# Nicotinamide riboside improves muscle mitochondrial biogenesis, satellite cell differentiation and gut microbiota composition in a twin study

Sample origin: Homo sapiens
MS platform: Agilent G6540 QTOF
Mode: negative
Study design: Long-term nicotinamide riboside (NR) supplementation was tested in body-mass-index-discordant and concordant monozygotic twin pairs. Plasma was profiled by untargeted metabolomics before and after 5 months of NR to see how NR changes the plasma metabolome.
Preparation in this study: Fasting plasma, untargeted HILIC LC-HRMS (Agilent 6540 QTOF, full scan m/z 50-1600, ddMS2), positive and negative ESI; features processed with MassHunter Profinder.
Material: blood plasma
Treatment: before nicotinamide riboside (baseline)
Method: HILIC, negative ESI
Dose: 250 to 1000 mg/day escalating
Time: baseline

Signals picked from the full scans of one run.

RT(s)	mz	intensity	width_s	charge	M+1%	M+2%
732	644.998	1.0e3	7	-	-	-
732	797.002	1.0e3	12	-	-	-
732	577.004	1.0e3	6	-	-	-
732	913.007	8.1e2	8	-	-	-
732	320.999	8.1e2	7	-	-	-
732	815.005	7.9e2	19	-	-	-
732	753.009	7.5e2	12	-	-	-
733	256.989	1.1e3	15	-	-	-
733	448.997	1.1e3	20	-	-	-
733	480.994	1.0e3	10	-	-	-
733	168.991	8.0e2	11	-	-	-
733	816.996	7.6e2	22	-	-	-
733	907.012	7.5e2	10	-	-	-
733	463.005	1.1e3	4	-	-	-
733	679.000	9.8e2	14	-	-	-
733	943.007	8.3e2	24	-	-	-
733	280.990	7.6e2	4	-	-	-
734	773.003	1.0e3	35	-	-	-
734	447.000	9.2e2	7	-	-	-
734	298.997	7.9e2	6	-	-	-
734	997.013	7.6e2	17	-	-	-
734	877.012	7.6e2	13	-	-	-
735	404.998	1.1e3	14	-	-	-
735	550.989	1.1e3	4	-	-	-
735	691.002	1.0e3	87	-	-	-
735	430.996	1.0e3	13	-	-	-
735	739.010	8.7e2	7	-	-	-
735	723.003	8.5e2	15	-	-	-
735	767.008	7.9e2	7	-	-	-
735	937.017	7.7e2	4	-	-	-
735	344.983	1.1e3	5	-	-	-
735	348.997	9.2e2	10	-	-	-
735	820.994	8.9e2	4	-	-	-
735	640.992	8.9e2	7	-	-	-
735	286.988	7.9e2	5	-	-	-
735	310.994	7.8e2	6	-	-	-
735	851.004	7.8e2	10	-	-	-
735	917.006	7.7e2	20	-	-	-
736	652.998	1.1e3	21	-	-	-
736	378.998	9.9e2	9	-	-	-
736	328.996	7.6e2	6	-	-	-
736	573.001	1.1e3	12	-	-	-
736	647.005	1.1e3	4	-	-	-
736	571.004	1.1e3	7	-	-	-
736	627.002	9.4e2	23	-	-	-
737	558.999	1.1e3	12	-	-	-
737	595.004	1.0e3	6	-	-	-
737	786.996	8.8e2	6	-	-	-
738	518.993	1.1e3	5	-	-	-
738	302.991	1.1e3	9	-	-	-
738	392.995	1.0e3	4	-	-	-
738	479.002	1.0e3	3	-	-	-
738	655.001	9.8e2	16	-	-	-
738	665.006	9.5e2	15	-	-	-
738	280.983	1.1e3	5	-	-	-
738	631.004	1.1e3	14	-	-	-
738	360.995	1.0e3	8	-	-	-
739	682.994	1.0e3	6	-	-	-
739	334.991	9.1e2	2	-	-	-
740	697.005	1.1e3	28	-	-	-
740	566.993	1.0e3	6	-	-	-
740	632.994	1.0e3	10	-	-	-
740	698.994	9.4e2	7	-	-	-
740	532.993	9.2e2	4	-	-	-
740	362.999	8.9e2	7	-	-	-
740	857.008	8.8e2	14	-	-	-
740	247.001	8.3e2	10	-	-	-
740	400.993	1.0e3	12	-	-	-
740	480.998	1.0e3	7	-	-	-
740	366.993	8.7e2	7	-	-	-
740	657.006	8.3e2	6	-	-	-
740	886.998	8.0e2	11	-	-	-
740	957.006	7.9e2	4	-	-	-
741	424.995	1.1e3	13	-	-	-
741	322.991	9.2e2	10	-	-	-
741	656.994	1.1e3	9	-	-	-
741	476.994	1.1e3	30	-	-	-
741	449.001	1.0e3	8	-	-	-
741	1037.019	7.8e2	17	-	-	-
741	867.004	7.6e2	23	-	-	-
742	428.993	1.0e3	5	-	-	-
742	354.992	1.0e3	6	-	-	-
742	851.008	8.7e2	7	-	-	-
743	729.004	1.0e3	13	-	-	-
743	394.986	1.1e3	5	-	-	-
743	442.998	1.0e3	5	-	-	-
744	574.998	9.9e2	25	-	-	-
744	386.999	9.9e2	4	-	-	-
744	789.005	9.2e2	7	-	-	-
744	425.000	8.9e2	5	-	-	-
744	334.988	9.9e2	2	-	-	-
744	741.002	8.7e2	15	-	-	-
745	410.995	1.1e3	6	-	-	-
745	743.011	9.2e2	12	-	-	-
745	823.012	7.5e2	4	-	-	-
746	488.997	1.2e3	23	-	-	-
746	531.005	9.6e2	5	-	-	-
746	713.004	8.2e2	8	-	-	-
746	280.985	7.8e2	5	-	-	-
